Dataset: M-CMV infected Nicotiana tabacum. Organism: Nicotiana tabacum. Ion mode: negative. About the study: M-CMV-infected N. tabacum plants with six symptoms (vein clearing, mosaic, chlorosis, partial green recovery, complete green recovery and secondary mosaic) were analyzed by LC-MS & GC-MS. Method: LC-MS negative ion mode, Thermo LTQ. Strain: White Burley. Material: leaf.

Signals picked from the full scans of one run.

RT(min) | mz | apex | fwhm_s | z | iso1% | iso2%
4.08 | 348.0 | 8.6e2 | 3 | - | - | -
4.08 | 192.1 | 8.2e2 | 28 | - | - | -
4.08 | 852.5 | 7.9e2 | 4 | - | - | -
4.08 | 666.5 | 7.5e2 | 2 | - | - | -
4.08 | 384.3 | 7.3e2 | 6 | - | - | -
4.08 | 281.2 | 2.6e3 | 24 | - | - | -
4.08 | 326.1 | 2.4e3 | 3 | - | - | -
4.08 | 282.0 | 1.9e3 | 3 | - | - | -
4.08 | 303.2 | 1.3e3 | 3 | - | - | -
4.08 | 651.4 | 1.3e3 | 3 | 1 | 48 | -
4.08 | 537.2 | 8.9e2 | 17 | - | - | -
4.08 | 388.5 | 8.7e2 | 2 | - | - | -
4.08 | 304.2 | 8.5e2 | 8 | - | - | -
4.08 | 490.6 | 7.7e2 | 5 | - | - | -
4.08 | 713.5 | 7.5e2 | 5 | - | - | -
4.08 | 643.3 | 7.3e2 | 4 | - | - | -
4.09 | 220.0 | 1.6e3 | 3 | - | - | -
4.09 | 357.3 | 1.1e3 | 3 | - | - | -
4.09 | 650.9 | 9.4e2 | 4 | - | - | -
4.09 | 440.5 | 8.2e2 | 6 | - | - | -
4.09 | 427.0 | 7.2e2 | 14 | - | - | -
4.10 | 759.3 | 1.7e3 | 3 | 1 | 50 | -
4.10 | 716.1 | 1.0e3 | 4 | - | - | -
4.10 | 379.1 | 8.5e2 | 4 | - | - | -
4.10 | 613.4 | 7.5e2 | 3 | - | - | -
4.11 | 470.4 | 6.3e3 | 4 | - | - | -
4.11 | 298.2 | 9.1e2 | 6 | - | - | -
4.12 | 334.5 | 1.4e3 | 18 | - | - | -
4.12 | 266.6 | 1.1e3 | 3 | - | - | -
4.12 | 375.2 | 9.1e2 | 7 | - | - | -
4.12 | 398.3 | 7.6e2 | 8 | - | - | -
4.13 | 294.2 | 2.0e3 | 3 | - | - | -
4.13 | 459.5 | 1.1e3 | 3 | - | - | -
4.13 | 545.3 | 7.3e2 | 10 | - | - | -
4.13 | 437.1 | 7.2e2 | 3 | - | - | -
4.13 | 361.2 | 7.2e2 | 3 | - | - | -
4.13 | 520.8 | 3.0e3 | 3 | - | - | -
4.13 | 587.1 | 2.2e3 | 2 | 1 | 35 | -
4.13 | 714.9 | 1.5e3 | 3 | - | - | -
4.14 | 263.1 | 3.3e3 | 2 | - | - | -
4.14 | 521.1 | 1.9e3 | 3 | - | - | -
4.14 | 311.2 | 1.3e3 | 4 | - | - | -
4.14 | 473.5 | 1.2e3 | 6 | - | - | -
4.14 | 409.2 | 8.8e2 | 5 | 1 | 40 | -
4.15 | 472.5 | 2.4e3 | 8 | - | - | -
4.16 | 849.4 | 4.9e3 | 2 | 1 | 49 | 25
4.16 | 871.4 | 1.2e3 | 3 | - | - | -
4.16 | 569.3 | 9.3e2 | 3 | - | - | -
4.16 | 943.4 | 8.0e2 | 4 | - | - | -
4.16 | 615.4 | 8.0e2 | 2 | - | - | -
4.17 | 317.1 | 6.9e3 | 2 | - | - | -
4.17 | 204.2 | 5.2e3 | 2 | - | - | -
4.17 | 402.3 | 4.6e3 | 3 | - | - | -
4.17 | 403.0 | 2.5e3 | 3 | - | - | -
4.17 | 316.1 | 1.9e3 | 2 | - | - | -
4.17 | 733.6 | 1.4e3 | 4 | - | - | -
4.17 | 406.1 | 1.0e3 | 5 | - | - | -
4.17 | 218.1 | 1.0e3 | 5 | - | - | -
4.17 | 823.9 | 8.2e2 | 3 | - | - | -
4.17 | 365.1 | 3.8e3 | 2 | 1 | 14 | -
4.17 | 433.1 | 2.5e3 | 7 | - | - | -
4.17 | 865.6 | 1.9e3 | 3 | 1 | 61 | -
4.17 | 841.6 | 1.6e3 | 3 | - | - | -
4.17 | 176.0 | 1.5e3 | 10 | - | - | -
4.17 | 233.2 | 1.2e3 | 6 | - | - | -
4.17 | 389.1 | 1.0e3 | 8 | - | - | -
4.18 | 411.0 | 5.1e3 | 4 | - | - | -
4.18 | 341.2 | 3.3e3 | 2 | - | - | -
4.18 | 412.1 | 2.9e3 | 2 | - | - | -
4.18 | 699.5 | 2.1e3 | 2 | - | - | -
4.18 | 390.2 | 2.1e3 | 2 | - | - | -
4.18 | 388.4 | 1.8e3 | 2 | - | - | -
4.18 | 973.3 | 9.1e2 | 4 | - | - | -
4.18 | 448.3 | 8.2e2 | 4 | - | - | -
4.18 | 847.2 | 7.8e2 | 11 | - | - | -
4.18 | 663.5 | 7.3e2 | 4 | - | - | -
4.19 | 154.2 | 4.7e3 | 3 | - | - | -
4.19 | 106.3 | 3.0e3 | 12 | - | - | -
4.19 | 459.4 | 2.4e3 | 2 | 1 | 48 | -
4.19 | 489.4 | 2.0e3 | 3 | - | - | -
4.19 | 367.3 | 1.3e3 | 7 | 1 | 22 | -
4.19 | 723.4 | 1.1e3 | 4 | - | - | -
4.19 | 972.7 | 8.6e2 | 3 | - | - | -
4.20 | 296.6 | 1.6e3 | 3 | - | - | -
4.20 | 801.2 | 1.3e3 | 4 | - | - | -
4.20 | 541.4 | 1.2e3 | 3 | - | - | -
4.20 | 532.8 | 1.1e3 | 3 | - | - | -
4.20 | 870.5 | 1.1e3 | 3 | - | - | -
4.20 | 473.3 | 1.0e3 | 3 | - | - | -
4.20 | 469.3 | 9.2e2 | 3 | - | - | -
4.20 | 674.4 | 9.0e2 | 3 | - | - | -
4.20 | 251.3 | 7.8e2 | 4 | - | - | -
4.20 | 852.7 | 7.7e2 | 3 | - | - | -
4.20 | 616.8 | 7.7e2 | 4 | - | - | -
4.20 | 534.3 | 7.5e2 | 7 | - | - | -
4.20 | 542.5 | 7.4e2 | 6 | - | - | -
4.20 | 323.3 | 4.6e3 | 2 | - | - | -
4.20 | 153.1 | 3.5e3 | 3 | - | - | -
4.20 | 849.3 | 2.2e3 | 2 | - | - | -
4.20 | 250.3 | 2.0e3 | 11 | - | - | -
4.20 | 120.0 | 1.2e3 | 4 | - | - | -
4.20 | 405.3 | 1.1e3 | 2 | - | - | -
4.20 | 421.4 | 1.1e3 | 3 | - | - | -
4.20 | 393.0 | 1.0e3 | 9 | - | - | -
4.20 | 456.2 | 9.5e2 | 7 | - | - | -
4.20 | 519.2 | 7.4e2 | 8 | - | - | -
4.20 | 278.2 | 7.2e2 | 5 | - | - | -
4.21 | 275.3 | 2.7e3 | 2 | - | - | -
4.21 | 455.2 | 1.1e3 | 4 | - | - | -
4.21 | 276.3 | 1.0e3 | 4 | - | - | -
4.21 | 516.5 | 8.2e2 | 3 | - | - | -
4.21 | 392.3 | 7.6e2 | 10 | - | - | -
4.21 | 654.4 | 7.1e2 | 4 | - | - | -
4.22 | 231.0 | 1.7e3 | 4 | - | - | -
4.22 | 282.5 | 1.4e3 | 5 | - | - | -
4.22 | 480.4 | 1.2e3 | 2 | - | - | -
4.22 | 495.0 | 1.0e3 | 3 | - | - | -
4.22 | 561.2 | 9.6e2 | 6 | - | - | -
4.22 | 692.6 | 9.3e2 | 3 | - | - | -
4.22 | 577.2 | 9.2e2 | 4 | - | - | -
4.22 | 502.1 | 7.6e2 | 5 | - | - | -
4.22 | 722.3 | 7.1e2 | 12 | - | - | -
4.23 | 264.7 | 2.6e3 | 1 | - | - | -
4.23 | 427.3 | 1.8e3 | 2 | - | - | -
4.23 | 467.2 | 1.5e3 | 3 | - | - | -
4.23 | 391.2 | 9.4e2 | 6 | - | - | -
4.23 | 529.3 | 8.9e2 | 4 | - | - | -
4.23 | 222.2 | 8.9e2 | 2 | - | - | -
4.23 | 968.8 | 7.5e2 | 5 | - | - | -
4.23 | 289.2 | 7.1e2 | 6 | - | - | -
4.23 | 321.2 | 6.4e3 | 2 | 1 | 26 | -
4.23 | 271.2 | 1.7e3 | 3 | - | - | -
4.23 | 287.0 | 9.3e2 | 3 | - | - | -
4.23 | 463.4 | 7.9e2 | 2 | - | - | -
4.23 | 426.7 | 7.5e2 | 3 | - | - | -
4.23 | 589.2 | 7.5e2 | 8 | - | - | -
4.24 | 111.1 | 3.3e3 | 6 | - | - | -
4.25 | 333.2 | 5.4e3 | 2 | 1 | 36 | 12
4.25 | 86.3 | 2.0e3 | 7 | - | - | -
4.25 | 819.4 | 1.3e3 | 3 | - | - | -
4.25 | 358.2 | 8.8e2 | 10 | - | - | -
4.25 | 649.3 | 7.8e2 | 4 | - | - | -
4.25 | 627.4 | 7.5e2 | 2 | 1 | 48 | -
4.26 | 403.3 | 6.9e3 | 2 | 1 | 33 | -
4.26 | 808.4 | 1.7e3 | 4 | - | - | -
4.26 | 371.2 | 1.2e3 | 3 | - | - | -
4.26 | 449.0 | 1.0e3 | 5 | - | - | -
4.27 | 195.0 | 3.5e3 | 2 | - | - | -
4.27 | 341.2 | 3.5e3 | 2 | - | - | -
4.27 | 223.1 | 2.2e3 | 4 | - | - | -
4.27 | 356.5 | 2.2e3 | 9 | - | - | -
4.27 | 431.3 | 8.4e2 | 8 | - | - | -
4.27 | 374.9 | 7.7e2 | 4 | - | - | -
4.27 | 428.3 | 7.5e2 | 8 | - | - | -
4.27 | 370.4 | 7.4e2 | 9 | - | - | -
4.27 | 490.5 | 7.3e2 | 13 | - | - | -
4.27 | 843.5 | 7.2e2 | 2 | - | - | -
4.28 | 88.1 | 4.6e3 | 88 | - | - | -
4.28 | 821.3 | 3.9e3 | 2 | 1 | 49 | 21
4.28 | 325.3 | 3.0e3 | 3 | - | - | -
4.28 | 236.2 | 2.0e3 | 3 | - | - | -
4.28 | 372.5 | 1.2e3 | 4 | - | - | -
4.28 | 245.0 | 1.1e3 | 23 | - | - | -
4.28 | 310.6 | 1.0e3 | 2 | - | - | -
4.28 | 259.0 | 9.7e2 | 19 | - | - | -
4.28 | 484.7 | 9.1e2 | 7 | - | - | -
4.28 | 833.3 | 8.3e2 | 6 | - | - | -
4.28 | 226.1 | 7.9e2 | 23 | - | - | -
4.28 | 238.2 | 7.9e2 | 10 | - | - | -
4.28 | 348.5 | 7.5e2 | 8 | - | - | -
4.28 | 557.4 | 7.4e2 | 8 | - | - | -
4.28 | 419.4 | 8.1e2 | 4 | - | - | -
4.29 | 215.1 | 2.6e3 | 3 | 1 | 19 | -
4.29 | 517.4 | 1.8e3 | 3 | - | - | -
4.29 | 417.2 | 1.4e3 | 6 | - | - | -
4.29 | 264.4 | 1.1e3 | 8 | - | - | -
4.29 | 351.0 | 1.0e3 | 4 | - | - | -
4.29 | 551.2 | 9.6e2 | 2 | - | - | -
4.29 | 616.6 | 8.6e2 | 7 | - | - | -
4.29 | 291.0 | 7.0e2 | 6 | - | - | -
4.30 | 399.2 | 4.8e3 | 3 | 1 | 29 | -
4.30 | 618.6 | 1.9e3 | 2 | - | - | -
4.30 | 518.7 | 1.3e3 | 4 | - | - | -
4.30 | 541.4 | 9.1e2 | 2 | - | - | -
4.30 | 483.3 | 8.4e2 | 7 | - | - | -
4.30 | 454.4 | 7.7e2 | 5 | - | - | -
4.30 | 575.4 | 7.7e2 | 11 | - | - | -
4.30 | 507.3 | 7.2e2 | 4 | - | - | -
4.31 | 573.3 | 9.6e2 | 9 | - | - | -
4.31 | 663.2 | 9.6e2 | 2 | - | - | -
4.31 | 989.3 | 8.9e2 | 3 | - | - | -
4.31 | 590.4 | 7.6e2 | 3 | - | - | -
4.31 | 485.1 | 7.3e2 | 6 | - | - | -
4.31 | 376.4 | 7.3e2 | 4 | - | - | -
4.32 | 967.3 | 3.7e3 | 2 | 1 | 58 | -
4.32 | 451.4 | 3.6e3 | 2 | 1 | 34 | 13
4.32 | 349.2 | 2.1e3 | 3 | - | - | -
4.32 | 272.5 | 1.3e3 | 9 | - | - | -
4.32 | 473.4 | 8.2e2 | 6 | - | - | -
4.32 | 672.7 | 8.0e2 | 4 | - | - | -
